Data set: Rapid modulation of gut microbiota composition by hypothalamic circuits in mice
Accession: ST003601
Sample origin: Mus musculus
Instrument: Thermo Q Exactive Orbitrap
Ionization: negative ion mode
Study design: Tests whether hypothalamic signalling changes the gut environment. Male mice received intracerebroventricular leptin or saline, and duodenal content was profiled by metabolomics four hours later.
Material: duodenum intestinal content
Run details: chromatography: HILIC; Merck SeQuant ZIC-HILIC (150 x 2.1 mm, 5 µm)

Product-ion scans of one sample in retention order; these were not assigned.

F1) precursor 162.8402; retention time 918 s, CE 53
50.9946:42 91.9920:61 162.8408:100

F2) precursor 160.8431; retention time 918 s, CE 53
55.0081:40 56.8665:35 62.3208:39 74.7071:35 99.0858:40 136.4368:40 160.8436:100

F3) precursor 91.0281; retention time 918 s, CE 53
52.6346:76 57.0448:66 65.1181:70 83.1053:100 83.2200:83

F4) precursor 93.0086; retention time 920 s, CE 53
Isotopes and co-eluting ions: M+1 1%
57.9900:73 65.0145:79 72.9164:85 93.0099:100

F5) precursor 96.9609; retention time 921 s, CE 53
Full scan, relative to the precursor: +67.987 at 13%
78.9594:6 79.9578:37 91.9902:1 96.9611:100

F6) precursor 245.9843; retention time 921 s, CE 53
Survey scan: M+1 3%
61.9883:100 91.9892:5 224.3904:2

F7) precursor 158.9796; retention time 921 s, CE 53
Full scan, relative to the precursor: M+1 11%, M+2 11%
71.0987:32 85.9202:34 91.9926:100 102.9898:58

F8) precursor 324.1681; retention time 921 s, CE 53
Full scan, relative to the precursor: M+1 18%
96.0330:70 133.0427:63 265.1168:72 324.1687:100

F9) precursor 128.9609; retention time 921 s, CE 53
58.0569:24 82.0268:25 84.9438:100 91.9910:100

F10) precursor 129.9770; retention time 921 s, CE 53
50.0321:11 50.9749:10 51.0243:10 53.9033:11 61.9884:100 87.0690:14

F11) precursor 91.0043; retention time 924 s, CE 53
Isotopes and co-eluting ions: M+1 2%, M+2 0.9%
54.1785:91 54.2075:74 62.4824:89 68.4279:71 70.2364:82 80.2296:100 84.8524:89

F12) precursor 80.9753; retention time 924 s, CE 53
51.5191:100 53.2307:90 56.3419:85 61.1374:90

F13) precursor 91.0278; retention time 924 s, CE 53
52.3806:88 71.2960:100

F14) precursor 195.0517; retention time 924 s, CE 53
108.1736:21 129.0210:35 186.5339:31 195.0522:100

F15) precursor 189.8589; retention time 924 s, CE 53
61.9883:100 69.8789:34 91.9929:61 141.0477:51 143.8665:71 147.8385:51

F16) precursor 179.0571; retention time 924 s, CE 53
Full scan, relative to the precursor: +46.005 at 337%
51.0686:44 65.0320:47 81.1048:69 89.0486:73 91.9910:100 102.8947:56 157.1733:53

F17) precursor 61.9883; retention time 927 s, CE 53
61.9883:100

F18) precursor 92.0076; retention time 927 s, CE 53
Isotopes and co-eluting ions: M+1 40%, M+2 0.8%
51.7648:100 52.6610:93 53.6571:74 53.9071:88 64.9584:83 69.1303:81 72.1629:86 73.0347:80 81.2370:87

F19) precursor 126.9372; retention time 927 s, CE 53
67.6233:12 73.6261:12 82.9467:100 91.9927:16 105.4177:14 111.3564:12 117.1176:12

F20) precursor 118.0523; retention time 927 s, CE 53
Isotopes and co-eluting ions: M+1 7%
54.0507:28 59.0865:35 72.0094:52 74.0249:100 75.9803:33 91.9896:86

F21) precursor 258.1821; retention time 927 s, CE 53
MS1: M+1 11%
59.7104:81 67.6818:60 80.0785:96 81.3148:76 83.4548:71 131.9161:100 258.1830:95

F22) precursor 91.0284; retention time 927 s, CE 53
50.3957:74 55.7758:90 65.6348:95 81.8111:100 87.4373:85

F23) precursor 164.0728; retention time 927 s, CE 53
62.0575:26 65.9872:37 68.0387:31 91.9912:100 129.0433:35

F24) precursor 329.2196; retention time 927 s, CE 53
86.2717:80 112.5316:92 115.7612:87 191.0694:100 202.2900:89 297.4029:87

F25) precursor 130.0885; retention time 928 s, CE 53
59.6448:12 61.9883:100 66.4030:13 67.8549:15 73.1937:11 77.8893:12 80.2765:11 80.4981:13 86.4239:13 91.9932:18 109.6859:14 115.4958:14

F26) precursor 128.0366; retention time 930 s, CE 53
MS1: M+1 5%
54.8616:7 59.8288:7 69.4173:8 75.0347:9 79.9845:7 81.6278:8 128.0367:100

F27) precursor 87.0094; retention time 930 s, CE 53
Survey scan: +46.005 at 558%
59.7004:73 65.2314:77 65.3971:81 66.1750:73 69.6664:100 77.1053:83 87.0096:97

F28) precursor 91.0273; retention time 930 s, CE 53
59.4234:85 64.7705:88 65.7558:87 70.7640:100 88.9774:94

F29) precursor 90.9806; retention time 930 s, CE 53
64.4268:90 79.3394:97 82.8581:100

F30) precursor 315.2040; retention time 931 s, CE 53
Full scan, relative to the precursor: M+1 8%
55.2998:73 87.4332:98 99.4441:82 118.6424:100

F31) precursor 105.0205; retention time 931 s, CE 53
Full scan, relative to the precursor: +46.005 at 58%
59.0138:100 85.4550:13 105.0209:16

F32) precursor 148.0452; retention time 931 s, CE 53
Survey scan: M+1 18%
62.9737:28 67.1166:30 73.1018:34 75.1161:33 91.9938:100

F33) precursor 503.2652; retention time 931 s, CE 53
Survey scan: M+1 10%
57.9431:70 63.3255:75 63.3985:79 67.3555:81 70.8969:73 76.1219:85 123.6073:88 135.5577:93 318.5091:100

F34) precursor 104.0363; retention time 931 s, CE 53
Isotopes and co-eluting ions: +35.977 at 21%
50.3641:49 60.5981:54 63.3217:48 65.4441:56 67.6297:66 74.0251:100

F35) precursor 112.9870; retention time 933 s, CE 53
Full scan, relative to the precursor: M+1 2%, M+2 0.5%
68.9959:100 112.9871:2

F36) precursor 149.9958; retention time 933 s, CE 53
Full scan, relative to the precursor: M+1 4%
91.9923:100 100.9802:63 147.0471:64 149.9955:87

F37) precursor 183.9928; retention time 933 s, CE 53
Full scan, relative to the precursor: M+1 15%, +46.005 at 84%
68.9958:100 69.9993:55 112.9868:18 113.9907:25

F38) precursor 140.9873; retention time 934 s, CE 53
53.8858:84 57.4111:80 63.1629:82 69.2407:100 93.3524:91 102.5794:92 103.5404:92 114.6880:91 137.2933:83

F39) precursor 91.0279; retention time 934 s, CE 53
52.7521:80 65.9564:86 85.0434:100

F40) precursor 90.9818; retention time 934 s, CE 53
51.0883:70 55.5386:85 59.4099:88 59.9140:100 65.6491:88 68.1292:95 75.8208:81 84.1929:94

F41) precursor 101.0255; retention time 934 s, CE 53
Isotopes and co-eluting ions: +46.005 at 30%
54.5775:31 55.8388:32 56.8593:31 59.0973:32 66.0026:35 69.1637:35 91.9875:53 91.9929:100 97.6513:40

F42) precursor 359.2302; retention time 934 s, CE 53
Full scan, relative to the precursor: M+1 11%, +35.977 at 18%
50.6279:60 57.0747:70 61.2206:77 63.0396:73 63.5446:77 94.4735:81 104.9836:100 106.6352:88 123.5577:80 136.3928:70 140.6120:78 272.5829:97 294.4341:81

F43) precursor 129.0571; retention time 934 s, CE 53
53.8218:17 62.7453:21 69.5552:24 84.9437:100 88.6501:19

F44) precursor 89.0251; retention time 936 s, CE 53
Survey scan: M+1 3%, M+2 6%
69.8732:2 71.0142:2 72.7115:2 77.7138:2 83.4142:2 87.0095:2 89.0252:100

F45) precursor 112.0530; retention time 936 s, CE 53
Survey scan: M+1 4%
53.6697:3 83.3962:3 84.1402:3 91.9927:4 102.8511:3 112.0531:100

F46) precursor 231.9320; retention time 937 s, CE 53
51.8937:15 91.9884:22 91.9936:26 99.9267:100 100.0803:18 120.0511:18 161.9965:19

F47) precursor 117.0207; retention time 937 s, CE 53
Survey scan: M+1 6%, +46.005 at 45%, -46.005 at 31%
69.9825:13 73.0298:100 91.9921:16 117.0206:33

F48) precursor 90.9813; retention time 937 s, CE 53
55.1657:100 58.7445:89

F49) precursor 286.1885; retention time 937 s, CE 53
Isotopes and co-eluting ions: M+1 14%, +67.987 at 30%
92.0868:87 145.8996:100 202.0206:85 262.2271:90

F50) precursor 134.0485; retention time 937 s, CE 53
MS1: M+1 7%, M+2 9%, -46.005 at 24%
63.6061:28 65.2613:28 67.7678:28 71.5391:29 86.5138:32 93.1586:34 107.0376:45 115.1953:30 124.2692:31 134.0486:100

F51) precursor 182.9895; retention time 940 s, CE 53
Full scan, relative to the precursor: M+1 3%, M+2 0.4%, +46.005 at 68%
68.9958:100 112.9871:24
